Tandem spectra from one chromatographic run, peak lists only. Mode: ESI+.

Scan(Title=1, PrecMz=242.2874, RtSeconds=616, peak_mz=np.array([85.1015,90.9773,113.1277,172.0047,172.9582,172.9806,173.0795,174.0094,176.0360,195.9691,205.1557,242.2878]), intensity=np.array([109,35,45,41,26,73,31,40,31,83,33,1000]))

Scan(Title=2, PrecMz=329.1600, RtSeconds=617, peak_mz=np.array([90.9739,101.0633,148.0116,149.0611,158.9695,181.0819,192.1575,193.0919,207.1286,242.0535,242.9062,327.1294,327.1796,329.1595]), intensity=np.array([180,60,127,65,93,68,83,68,105,73,73,80,85,1000]))

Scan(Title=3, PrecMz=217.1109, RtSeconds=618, peak_mz=np.array([80.9457,82.9435,90.9759,121.0874,134.0710,148.1006,148.9794,160.0843,161.0759,173.9973,175.1043,177.1222,189.1009,200.1125]), intensity=np.array([1000,241,626,229,265,277,229,385,289,313,289,385,313,253]))

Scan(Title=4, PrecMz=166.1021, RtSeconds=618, peak_mz=np.array([83.0606,84.0435,95.0619,108.0051,109.0771,123.0905,124.0867,125.0693,125.0890,126.0913,148.0872,149.0874,150.0694,166.0983]), intensity=np.array([39,82,21,22,21,20,868,28,81,25,82,50,30,1000]))

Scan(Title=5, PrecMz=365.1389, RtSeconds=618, peak_mz=np.array([80.9460,90.9767,104.0074,158.9649,184.1734,209.1307,226.9517,239.9913,249.1089,322.9661,363.1847,363.2509,363.3066,365.1357]), intensity=np.array([60,590,56,296,78,71,310,58,69,65,154,165,60,1000]))

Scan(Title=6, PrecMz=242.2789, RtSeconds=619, peak_mz=np.array([86.0592,87.9759,90.9763,124.9562,195.9644]), intensity=np.array([960,680,1000,920,960]))

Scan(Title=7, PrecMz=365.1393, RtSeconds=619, peak_mz=np.array([87.9605,90.9767,148.9884,158.9644,162.9886,179.0710,181.0859,209.0888,212.0444,226.9489,308.1185,363.1142,363.1826,365.1371]), intensity=np.array([43,549,71,357,55,55,59,53,67,361,53,45,94,1000]))

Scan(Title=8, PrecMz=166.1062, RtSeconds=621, peak_mz=np.array([83.0196,83.0596,84.0470,107.0568,123.0853,124.0875,125.0835,126.0140,148.0704,148.0892,150.9927]), intensity=np.array([29,47,49,18,28,1000,161,30,22,91,29]))

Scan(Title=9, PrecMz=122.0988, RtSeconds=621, peak_mz=np.array([121.0786,121.9669,122.0709,122.0980]), intensity=np.array([68,1000,220,813]))

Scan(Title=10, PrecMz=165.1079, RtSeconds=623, peak_mz=np.array([83.0602,84.0452,107.0587,115.0412,123.0697,123.0907,124.0533,124.0865,125.0681,147.0949,148.0868]), intensity=np.array([52,30,104,69,43,48,39,1000,78,109,254]))

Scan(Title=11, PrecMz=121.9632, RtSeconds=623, peak_mz=np.array([81.0465,121.9659]), intensity=np.array([133,1000]))

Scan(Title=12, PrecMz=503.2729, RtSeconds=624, peak_mz=np.array([123.0408,177.0914,183.0685,253.1226,269.1057,321.0721,344.8929,386.0912,397.1729,399.2524,441.9920,457.2682,458.2657,501.3626]), intensity=np.array([181,174,222,215,236,208,208,174,201,167,160,312,181,1000]))

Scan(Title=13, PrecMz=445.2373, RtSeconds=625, peak_mz=np.array([121.0175,155.1180,181.1180,213.9759,226.9553,259.0392,308.9666,311.1403,333.0971,375.1516,399.2404,443.2424,443.3376,445.2420]), intensity=np.array([44,49,57,57,51,57,44,43,40,60,121,129,306,1000]))

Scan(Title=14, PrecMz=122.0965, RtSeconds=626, peak_mz=np.array([82.0666,122.0967]), intensity=np.array([167,1000]))

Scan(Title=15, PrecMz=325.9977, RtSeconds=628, peak_mz=np.array([90.9761,120.9881,147.0187,148.0129,158.9654,173.9896,190.0243,190.8985,191.0122,192.0046,195.9820,213.0128,240.9697,324.1524]), intensity=np.array([1000,133,125,177,565,154,133,214,104,104,113,101,145,119]))

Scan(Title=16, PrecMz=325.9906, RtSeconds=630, peak_mz=np.array([87.0444,87.9782,90.9760,147.9654,148.0045,158.9668,173.9957,188.9763,189.0488,190.0183,190.9715,203.0411,235.0833,282.0527]), intensity=np.array([164,187,1000,96,203,473,103,113,93,113,87,87,87,103]))

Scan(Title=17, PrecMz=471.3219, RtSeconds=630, peak_mz=np.array([116.0697,179.1062,190.0178,195.0668,200.9520,221.1100,348.2133,400.9949,419.1665,423.9633,424.1053,468.3005,469.2590,469.3208]), intensity=np.array([781,585,585,829,610,610,658,853,658,658,585,585,1000,585]))

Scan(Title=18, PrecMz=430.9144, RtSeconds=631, peak_mz=np.array([90.9775,158.9650,226.9526,227.9586,228.9651,285.0803,289.2176,295.9131,340.1772,373.1672,428.3056,429.1178,429.2792,429.3186]), intensity=np.array([132,168,1000,110,71,40,41,38,42,46,169,46,260,233]))

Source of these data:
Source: Homo sapiens
Mass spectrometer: impact
Study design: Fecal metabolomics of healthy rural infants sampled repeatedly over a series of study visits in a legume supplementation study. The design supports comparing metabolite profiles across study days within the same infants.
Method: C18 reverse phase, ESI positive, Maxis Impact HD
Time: day 18
Clinical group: healthy
Extract: ethanol-water (9:1)
Material: feces
Project: Malawi Legume Study
